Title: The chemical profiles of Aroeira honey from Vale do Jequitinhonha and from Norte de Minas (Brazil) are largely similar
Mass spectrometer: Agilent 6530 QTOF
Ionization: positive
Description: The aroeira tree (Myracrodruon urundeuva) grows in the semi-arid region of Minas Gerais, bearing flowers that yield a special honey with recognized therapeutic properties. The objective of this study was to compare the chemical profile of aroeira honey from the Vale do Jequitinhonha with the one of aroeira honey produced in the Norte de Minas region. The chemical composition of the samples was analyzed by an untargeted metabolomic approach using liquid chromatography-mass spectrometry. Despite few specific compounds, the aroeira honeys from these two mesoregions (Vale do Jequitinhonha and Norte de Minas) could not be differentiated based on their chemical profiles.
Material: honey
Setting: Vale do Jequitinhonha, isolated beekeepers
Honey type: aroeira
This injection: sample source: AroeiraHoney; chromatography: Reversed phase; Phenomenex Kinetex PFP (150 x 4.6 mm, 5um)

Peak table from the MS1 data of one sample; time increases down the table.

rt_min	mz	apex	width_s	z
7.33	266.190	1.3e3	4	-
7.33	127.073	9.6e2	49	-
7.34	167.050	3.6e3	4	-
7.34	101.039	3.4e3	4	-
7.34	139.055	1.9e3	5	-
7.34	135.044	1.2e3	21	-
7.34	108.080	1.2e3	11	-
7.34	228.041	1.0e3	4	-
7.34	176.072	9.9e2	18	-
7.35	142.086	3.1e3	4	-
7.35	111.060	2.3e3	5	-
7.35	133.927	2.2e3	33	-
7.35	123.060	2.0e3	5	-
7.35	333.105	1.8e3	21	-
7.35	389.178	1.3e3	8	-
7.35	109.946	1.1e3	11	-
7.35	222.023	9.8e2	7	-
7.36	309.125	1.4e3	7	-
7.36	143.062	9.7e2	5	-
7.36	109.045	2.6e3	4	-
7.36	126.968	1.4e3	10	-
7.36	365.106	1.4e3	12	-
7.36	124.041	1.0e3	2	-
7.37	105.036	1.4e3	13	-
7.38	185.111	1.8e3	25	-
7.38	261.129	1.1e3	8	-
7.39	247.108	3.0e3	4	-
7.39	353.302	1.2e3	7	-
7.39	351.083	1.1e3	4	-
7.39	111.044	9.5e2	3	-
7.40	207.031	1.1e3	6	-
7.40	129.102	1.1e3	35	-
7.40	313.124	1.0e3	8	-
7.41	334.140	2.0e3	4	1
7.41	130.087	1.5e3	13	-
7.41	154.975	9.8e2	6	-
7.41	338.342	9.5e2	26	-
7.42	145.077	2.9e3	4	-
7.42	160.112	1.2e3	11	-
7.43	135.054	3.0e3	4	-
7.43	243.941	1.1e3	16	-
7.44	305.114	1.5e3	5	-
7.44	441.297	1.1e3	12	-
7.44	263.128	1.0e3	4	-
7.44	223.066	9.9e2	10	-
7.45	154.050	3.9e3	4	-
7.45	233.137	1.2e3	26	-
7.45	107.087	1.1e3	4	-
7.46	158.060	3.7e3	7	-
7.46	310.093	2.4e3	12	-
7.46	279.159	1.2e3	26	-
7.47	216.102	3.2e3	4	-
7.47	149.058	2.2e3	13	-
7.47	253.107	1.6e3	4	-
7.47	244.098	1.2e3	4	-
7.47	319.164	9.6e2	4	-
7.47	258.170	2.2e3	14	-
7.47	222.113	1.9e3	7	-
7.47	351.077	1.2e3	13	-
7.47	151.072	1.1e3	7	-
7.48	166.958	1.5e3	7	-
7.48	365.103	1.2e3	5	-
7.48	211.096	1.0e3	5	-
7.48	245.127	9.7e2	3	-
7.49	282.134	1.4e3	6	-
7.49	241.106	1.4e3	4	-
7.49	265.022	1.3e3	7	-
7.49	152.980	1.3e3	12	-
7.49	311.138	1.1e3	11	-
7.50	179.071	2.2e3	6	-
7.50	264.124	2.1e3	6	-
7.50	265.026	1.3e3	3	-
7.51	328.136	1.1e3	6	-
7.51	243.944	9.9e2	5	-
7.52	134.941	1.1e3	11	-
7.53	146.060	2.4e3	5	-
7.53	111.044	1.4e3	8	-
7.53	317.109	1.0e3	4	-
7.53	308.114	9.9e2	6	-
7.53	189.077	1.3e3	6	-
7.53	105.034	1.2e3	8	-
7.53	126.966	1.0e3	4	-
7.54	313.127	2.6e3	7	-
7.54	234.147	1.5e3	3	-
7.55	322.202	3.8e3	5	1
7.55	238.145	1.4e3	5	-
7.55	301.193	1.0e3	4	-
7.57	502.185	1.5e3	3	-
7.57	281.103	1.3e3	5	-
7.57	203.081	1.2e3	5	-
7.58	367.101	3.4e3	6	1
7.58	110.976	2.5e3	43	-
7.58	165.054	2.2e3	3	-
7.58	501.156	1.9e3	5	-
7.58	441.802	1.4e3	54	-
7.58	170.996	1.4e3	21	-
7.58	140.955	1.3e3	22	-
7.58	193.931	1.3e3	29	-
7.58	391.209	1.3e3	10	-
7.58	327.106	1.1e3	3	-
7.58	545.128	1.1e3	4	-
7.58	214.085	1.0e3	4	-
7.58	216.978	9.7e2	7	-
7.58	310.096	1.8e3	6	-
7.58	217.104	1.8e3	10	-
7.58	391.286	1.7e3	20	-
7.58	236.128	1.4e3	5	-
7.58	207.033	1.1e3	15	-
7.58	391.202	1.1e3	5	-
7.59	109.065	2.7e3	3	-
7.59	502.191	1.8e3	9	-
7.59	110.071	1.6e3	17	-
7.59	503.194	1.1e3	4	-
7.59	542.185	1.1e3	4	-
7.59	176.070	1.0e3	4	-
7.59	152.983	9.9e2	4	-
7.60	116.932	1.5e3	17	-
7.60	243.940	1.1e3	6	-
7.60	129.054	1.0e3	11	-
7.61	100.932	1.8e3	15	-
7.61	138.964	1.8e3	20	-
7.61	164.071	1.6e3	4	-
7.61	109.102	1.2e3	24	-
7.62	100.935	1.4e3	4	-
7.63	202.086	1.9e3	4	-
7.63	279.157	1.0e3	6	-
7.63	298.097	2.4e3	3	-
7.63	116.070	1.1e3	8	-
7.64	113.964	2.1e3	20	-
7.65	227.126	1.7e3	5	-
7.65	298.164	1.6e3	5	-
7.65	140.959	1.4e3	7	-
7.65	311.138	1.1e3	9	-
7.65	130.086	1.1e3	5	-
7.66	280.156	2.0e3	6	-
7.66	134.096	1.2e3	7	-
7.66	154.975	1.0e3	14	-
7.66	114.066	9.9e2	20	-
7.67	291.135	3.0e3	5	1
7.67	382.147	1.8e3	22	-
7.68	334.128	1.7e3	5	-
7.68	233.135	1.1e3	11	-
7.68	255.268	9.5e2	4	-
7.69	193.096	1.5e3	5	-
7.69	147.091	1.5e3	4	-
7.69	353.303	1.1e3	40	-
7.69	341.264	9.9e2	13	-
7.69	121.102	9.9e2	16	-
7.69	149.057	1.8e3	7	-
7.70	153.139	3.5e3	44	-
7.70	501.156	2.4e3	4	-
7.70	127.039	1.4e3	25	-
7.70	154.973	1.1e3	9	-
7.70	313.166	1.0e3	3	-
7.71	501.162	3.1e3	5	-
7.71	137.060	2.8e3	8	-
7.71	389.178	1.6e3	4	-
7.71	277.100	1.3e3	6	-
7.72	264.123	2.7e3	5	-
7.72	196.097	2.2e3	13	-
7.72	175.919	1.2e3	13	-
7.72	216.980	1.1e3	5	-
7.72	144.101	1.1e3	7	-
7.73	367.100	3.8e3	10	1
7.73	461.155	1.1e3	4	-
7.73	281.139	1.0e3	4	-
7.74	312.144	3.8e3	9	-
7.74	208.096	1.7e3	7	-
7.74	343.141	1.0e3	10	-
7.74	323.133	1.4e3	9	-
7.74	223.065	9.8e2	8	-
7.75	135.044	1.4e3	5	-
7.75	166.959	1.2e3	16	-
7.76	309.097	2.8e3	6	-
7.76	266.140	2.3e3	4	-
7.76	287.064	1.5e3	5	-
7.76	162.091	1.2e3	8	-
7.76	219.078	1.2e3	4	-
7.77	223.106	1.1e3	3	-
7.78	146.060	2.3e3	7	-
7.78	134.893	1.7e3	7	-
7.79	309.122	1.1e3	11	-
7.79	126.948	9.8e2	13	-
7.80	137.964	1.3e3	14	-
7.80	277.098	1.2e3	8	-
7.80	367.152	1.0e3	7	-
7.80	120.954	1.9e3	15	-
7.80	193.099	9.9e2	5	-
7.81	291.142	9.9e2	11	-
7.81	233.139	9.8e2	4	-
7.82	275.112	2.7e3	13	-
7.82	120.907	1.0e3	25	-
7.83	297.240	2.2e3	17	-
7.83	105.034	1.2e3	10	-
7.84	102.946	9.4e2	6	-
7.85	329.171	1.9e3	5	-
7.85	351.082	1.3e3	6	-
7.85	193.929	1.2e3	9	-
7.85	289.094	1.5e3	4	-
7.85	253.106	1.4e3	5	-
7.85	257.093	1.4e3	4	-
7.85	175.087	1.3e3	10	-
7.85	141.002	1.3e3	12	-
7.86	111.047	9.8e2	7	-
7.87	273.184	1.0e3	3	-
7.88	194.117	1.1e3	13	-
7.88	944.001	1.0e3	5	-
7.88	245.129	9.8e2	5	-
7.89	469.131	1.2e3	4	-
7.90	231.119	2.2e3	6	-
7.90	415.161	9.6e2	7	-
7.91	128.144	1.1e3	13	-
7.91	203.115	1.1e3	4	-
7.91	223.101	9.6e2	7	-
7.91	273.181	9.5e2	6	-
7.91	111.043	9.4e2	5	-
7.92	154.975	9.7e2	15	-
7.93	294.132	1.3e3	3	-
7.93	124.039	1.2e3	11	-
7.93	309.097	1.1e3	5	-
7.94	309.123	1.0e3	10	-
7.95	176.070	2.1e3	3	-
7.95	479.166	1.6e3	5	-
7.95	343.138	1.2e3	4	-
7.95	233.136	9.6e2	10	-
7.96	328.139	2.1e3	9	-
7.96	121.101	1.3e3	6	-
7.96	391.205	1.3e3	15	-
7.96	347.084	1.0e3	8	-
7.96	236.128	3.0e3	4	-
7.96	387.162	2.5e3	4	-
7.96	117.058	2.2e3	4	-
7.96	313.125	1.3e3	4	-
7.96	160.113	1.3e3	13	-
7.96	280.052	1.1e3	4	-
7.96	403.135	1.0e3	4	-
7.97	240.062	3.7e3	5	1
7.97	319.129	3.4e3	17	-
7.97	367.150	3.4e3	7	1
7.97	120.056	3.2e3	4	-
7.97	149.059	3.1e3	3	-
7.97	371.169	3.0e3	3	-
7.97	234.044	3.0e3	5	-
7.97	359.121	2.2e3	4	-
7.97	365.107	1.8e3	7	-
7.97	105.043	1.6e3	4	-
7.97	151.133	1.4e3	5	-
7.97	279.160	1.3e3	25	-
7.97	674.267	1.0e3	2	-
7.97	429.138	1.0e3	3	-
7.97	111.090	9.8e2	16	-
7.97	140.954	9.4e2	6	-
7.98	108.057	3.8e3	4	-
7.98	349.140	3.8e3	5	1
7.98	218.080	2.4e3	4	-
7.98	119.048	1.9e3	5	-
7.98	517.131	1.5e3	4	-
7.98	332.020	1.3e3	5	-
7.98	108.081	1.1e3	12	-
7.98	188.071	9.8e2	9	-
7.98	134.100	9.5e2	6	-
7.99	296.149	3.4e3	10	1
7.99	323.161	2.7e3	4	-
7.99	122.969	1.4e3	16	-
7.99	499.194	1.2e3	6	-
7.99	303.148	1.2e3	6	-
7.99	147.043	1.1e3	4	-
7.99	144.081	1.1e3	5	-
7.99	521.174	1.0e3	5	-
8.00	485.127	2.1e3	5	-
8.00	305.150	1.7e3	5	-
8.00	329.170	1.5e3	5	-
8.00	461.164	1.2e3	4	-
8.00	313.120	1.2e3	6	-
8.00	193.931	9.6e2	6	-
8.00	162.113	9.4e2	11	-
8.01	391.285	2.1e3	41	-
8.01	223.064	1.2e3	7	-
8.01	310.129	2.7e3	7	-
8.01	231.121	2.1e3	12	-
8.01	161.095	9.5e2	4	-
8.02	254.092	2.5e3	3	-
8.02	545.128	1.3e3	4	-
8.02	363.116	1.2e3	17	-
8.02	116.931	1.2e3	4	-
8.02	281.100	1.0e3	5	-
8.03	545.123	1.0e3	5	-
8.04	165.055	1.7e3	4	-
8.04	387.117	1.7e3	7	-
8.04	228.101	1.4e3	5	-
8.05	309.098	3.9e3	6	-
8.05	265.024	1.3e3	27	-
8.05	243.942	1.0e3	30	-
8.06	314.160	2.8e3	9	-
8.06	289.090	2.0e3	12	-
8.06	141.002	1.6e3	15	-
8.06	109.069	1.5e3	4	-
8.06	239.092	1.4e3	3	-
8.06	152.981	1.3e3	8	-
8.06	250.086	1.1e3	6	-
8.06	311.141	9.9e2	4	-
8.06	207.035	9.7e2	9	-
8.07	529.202	3.8e3	10	-
8.07	273.186	1.0e3	10	-
8.07	258.076	1.7e3	3	-
8.07	390.178	1.2e3	3	-
8.08	128.951	2.2e3	46	-
8.08	238.107	2.1e3	4	-
8.08	108.080	1.3e3	21	-
8.08	105.035	1.1e3	10	-
8.09	132.081	3.8e3	5	-
8.09	178.086	2.0e3	6	-
8.10	167.033	1.6e3	8	-
8.11	132.045	3.2e3	4	-
8.11	227.126	2.0e3	4	-
8.11	149.058	1.9e3	14	-
8.11	123.116	1.4e3	7	-
8.11	336.216	1.3e3	4	-
8.11	334.107	1.2e3	10	-
8.11	303.146	1.1e3	8	-
8.11	140.958	1.0e3	7	-
8.11	104.050	9.6e2	15	-
8.12	315.158	1.8e3	21	-
8.12	132.102	1.5e3	11	-
8.12	152.984	1.4e3	3	-
8.12	116.071	1.2e3	10	-
8.12	358.153	1.1e3	4	-
8.12	223.060	1.7e3	4	-
8.12	207.032	1.5e3	15	-
8.12	530.203	9.9e2	7	-
8.13	242.092	3.2e3	3	-
8.13	138.965	1.2e3	21	-
8.14	111.043	1.5e3	7	-
8.14	289.091	1.4e3	8	-
8.14	193.930	1.2e3	24	-
8.15	331.131	2.6e3	4	-
8.15	124.076	1.7e3	4	-
8.15	216.978	9.8e2	6	-
8.16	257.094	2.4e3	4	-
8.16	351.080	1.9e3	26	-
8.16	144.102	1.3e3	8	-
8.16	334.103	1.3e3	4	-
8.16	110.070	1.2e3	6	-
8.17	201.103	3.9e3	4	-
8.17	266.140	2.8e3	4	-
8.17	356.134	2.1e3	4	-
8.17	161.063	2.0e3	6	-
8.18	327.136	2.6e3	5	-
8.18	122.054	1.2e3	11	-
8.18	255.267	1.0e3	5	-
8.18	120.907	1.0e3	19	-
8.20	287.109	1.1e3	11	-
8.20	924.018	1.0e3	6	-
8.20	323.109	9.6e2	4	-
8.21	337.138	1.4e3	6	-
8.22	148.076	3.1e3	4	-
8.22	279.134	2.5e3	4	-
8.22	247.146	1.7e3	2	-
8.22	451.171	1.4e3	4	-
8.22	105.033	1.1e3	8	-
8.23	154.975	1.1e3	5	-
8.23	152.981	1.1e3	12	-
8.23	279.160	1.4e3	10	-
8.23	150.088	1.0e3	2	-
8.25	225.110	3.3e3	8	-
8.25	315.158	1.8e3	25	-
8.25	227.126	1.5e3	6	-
8.25	207.031	1.2e3	11	-
8.25	124.963	1.1e3	6	-
8.26	303.136	3.1e3	7	-
8.26	276.123	2.3e3	8	-
8.26	332.117	1.9e3	2	-
8.26	218.067	1.8e3	5	-
8.26	149.062	1.7e3	14	-
8.27	321.144	2.5e3	9	1
8.27	331.129	2.5e3	8	-
8.27	140.955	1.2e3	14	-
8.27	259.078	1.1e3	5	-
8.27	126.948	9.5e2	18	-
8.28	334.109	1.5e3	7	-
8.28	213.065	1.3e3	5	-
8.28	165.065	2.8e3	6	-
8.28	324.163	2.2e3	14	1
8.28	332.114	1.5e3	4	-
8.28	127.073	1.5e3	10	-
8.28	201.102	1.5e3	6	-
8.28	311.140	1.2e3	11	-
8.28	353.303	1.2e3	16	-
8.28	211.086	9.6e2	3	-
8.28	194.119	9.5e2	40	-
8.29	135.044	2.4e3	6	-
8.29	207.113	1.9e3	8	-
8.29	306.153	1.6e3	7	-
8.29	134.942	1.2e3	5	-
8.29	183.095	1.1e3	5	-
8.29	147.063	9.7e2	3	-
8.30	290.114	2.4e3	4	-
8.30	132.081	1.3e3	12	-
8.30	126.967	1.2e3	7	-
8.30	329.076	1.1e3	4	-
